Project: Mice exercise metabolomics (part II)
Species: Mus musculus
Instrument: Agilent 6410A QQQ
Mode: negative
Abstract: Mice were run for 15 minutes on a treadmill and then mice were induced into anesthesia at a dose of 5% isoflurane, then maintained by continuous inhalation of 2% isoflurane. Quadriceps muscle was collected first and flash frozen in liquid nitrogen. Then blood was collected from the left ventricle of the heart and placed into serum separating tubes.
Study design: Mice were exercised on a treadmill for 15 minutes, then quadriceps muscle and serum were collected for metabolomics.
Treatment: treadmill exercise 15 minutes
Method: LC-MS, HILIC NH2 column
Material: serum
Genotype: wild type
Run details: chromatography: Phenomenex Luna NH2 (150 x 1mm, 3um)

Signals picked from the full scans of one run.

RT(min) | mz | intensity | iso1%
26.12 | 966.001 | 6.4e3 | -
26.13 | 175.047 | 1.1e4 | -
26.27 | 288.916 | 4.7e3 | -
26.42 | 208.939 | 1.4e4 | -
26.42 | 154.951 | 1.2e4 | -
26.45 | 258.927 | 8.4e3 | -
26.48 | 247.049 | 4.0e3 | 15
26.55 | 210.936 | 6.7e3 | -
26.58 | 172.965 | 2.2e4 | -
26.70 | 258.927 | 7.5e3 | -
26.75 | 136.943 | 4.3e3 | -
26.80 | 154.954 | 1.4e4 | -
26.83 | 288.918 | 5.4e3 | -
26.90 | 288.915 | 5.8e3 | -
26.93 | 210.938 | 8.0e3 | -
27.00 | 286.918 | 1.2e4 | -
27.05 | 255.239 | 8.3e3 | 21
27.08 | 232.931 | 2.0e4 | -
27.10 | 248.979 | 2.4e4 | -
27.10 | 208.941 | 1.8e4 | -
27.22 | 288.916 | 6.0e3 | -
27.30 | 210.938 | 7.8e3 | -
27.48 | 172.968 | 1.4e4 | -
27.53 | 208.945 | 1.6e4 | -
27.58 | 255.241 | 5.2e3 | -
27.60 | 175.050 | 1.7e4 | -
27.60 | 207.076 | 1.1e4 | -
27.63 | 175.054 | 1.6e4 | -
27.65 | 210.943 | 6.8e3 | -
27.67 | 207.080 | 1.0e4 | -
27.75 | 232.929 | 1.6e4 | -
27.75 | 208.940 | 1.5e4 | -
27.75 | 286.917 | 1.0e4 | -
27.77 | 210.936 | 7.1e3 | -
27.80 | 172.963 | 1.2e4 | -
27.80 | 288.915 | 4.9e3 | -
27.93 | 208.946 | 1.4e4 | -
27.93 | 207.081 | 1.1e4 | -
28.03 | 247.051 | 8.2e3 | -
28.07 | 154.958 | 5.6e3 | -
28.08 | 175.049 | 1.7e4 | 13
28.12 | 207.074 | 1.1e4 | -
28.13 | 255.238 | 5.5e3 | -
28.40 | 232.928 | 1.5e4 | -
28.50 | 208.938 | 1.3e4 | -
28.50 | 255.237 | 5.6e3 | 18
28.57 | 247.050 | 8.7e3 | -
28.58 | 288.914 | 4.0e3 | -
28.62 | 207.073 | 1.2e4 | -
28.65 | 175.047 | 1.9e4 | -
28.65 | 286.916 | 8.8e3 | -
28.98 | 286.916 | 7.5e3 | -
28.98 | 154.951 | 4.4e3 | -
29.03 | 208.938 | 1.2e4 | 15
29.12 | 247.044 | 1.0e4 | -
29.15 | 154.954 | 4.2e3 | -
29.23 | 248.977 | 4.6e3 | -
29.27 | 172.962 | 8.7e3 | -
29.35 | 249.043 | 4.6e3 | -
29.70 | 247.046 | 9.6e3 | 14
29.73 | 172.962 | 8.2e3 | -
29.87 | 210.935 | 5.2e3 | -
29.88 | 248.978 | 5.3e3 | -
30.03 | 207.073 | 1.3e4 | -
30.05 | 249.040 | 4.4e3 | -
30.55 | 175.047 | 2.1e4 | -
30.83 | 247.045 | 1.1e4 | 14
30.85 | 207.072 | 1.3e4 | -
31.10 | 286.914 | 6.6e3 | -
31.20 | 232.927 | 9.0e3 | -
31.23 | 172.960 | 6.5e3 | -
31.35 | 248.976 | 6.2e3 | -
31.52 | 207.072 | 1.3e4 | -
31.67 | 249.042 | 4.9e3 | -
31.93 | 249.039 | 4.9e3 | -
31.97 | 247.043 | 1.1e4 | -
31.97 | 172.960 | 6.3e3 | -
32.05 | 980.017 | 6.2e4 | 24
32.05 | 955.973 | 3.7e4 | 22
32.05 | 996.012 | 1.1e4 | 21
32.07 | 805.988 | 8.4e3 | -
32.07 | 978.978 | 7.8e3 | -
32.07 | 119.035 | 5.0e3 | -
32.15 | 210.941 | 4.6e3 | -
32.17 | 175.053 | 2.0e4 | -
32.48 | 249.042 | 4.7e3 | 16
32.55 | 286.915 | 5.4e3 | -
32.57 | 207.072 | 1.3e4 | -
32.72 | 247.044 | 1.2e4 | -
32.77 | 249.039 | 5.1e3 | -
32.87 | 255.235 | 6.5e3 | -
32.90 | 248.974 | 6.2e3 | -
33.05 | 210.936 | 4.0e3 | -
33.17 | 255.234 | 6.5e3 | -
33.25 | 248.975 | 6.7e3 | 5
33.33 | 175.045 | 1.8e4 | -
33.60 | 286.914 | 5.6e3 | -
34.22 | 249.039 | 5.8e3 | -
34.93 | 249.041 | 5.5e3 | -
